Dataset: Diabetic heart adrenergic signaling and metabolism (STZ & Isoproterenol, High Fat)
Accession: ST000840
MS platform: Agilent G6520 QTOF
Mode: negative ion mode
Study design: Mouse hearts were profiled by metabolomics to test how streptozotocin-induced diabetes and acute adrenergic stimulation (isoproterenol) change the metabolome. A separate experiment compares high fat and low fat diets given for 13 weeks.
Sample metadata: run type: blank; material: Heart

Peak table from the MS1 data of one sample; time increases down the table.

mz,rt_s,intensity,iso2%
358.981,538,2.1e3,-
670.744,538,1.5e3,-
1012.512,538,1.4e3,-
445.966,538,1.4e3,-
560.783,538,1.4e3,-
364.881,539,4.6e3,-
608.793,539,2.4e3,-
462.826,539,2.1e3,-
499.017,539,1.9e3,-
1112.960,539,1.4e3,-
496.956,539,1.4e3,-
480.716,539,1.4e3,-
444.885,540,5.2e3,-
392.972,540,2.4e3,-
176.975,540,2.4e3,-
528.798,540,2.0e3,-
258.916,540,1.9e3,-
439.000,540,1.9e3,-
894.573,540,1.6e3,-
604.770,540,1.5e3,-
338.923,541,5.4e3,-
392.910,541,2.2e3,-
648.818,541,2.1e3,-
190.984,541,2.0e3,-
692.759,541,2.0e3,-
868.567,541,1.7e3,-
896.574,541,1.6e3,-
894.599,541,1.4e3,-
888.556,541,1.4e3,-
991.924,541,1.4e3,-
486.863,541,2.8e3,-
440.981,541,2.2e3,-
436.868,541,1.6e3,-
698.757,541,1.4e3,-
608.882,542,2.7e3,-
602.773,542,1.9e3,-
968.518,542,1.4e3,-
357.001,543,3.1e3,-
526.801,543,2.2e3,-
584.916,543,2.1e3,-
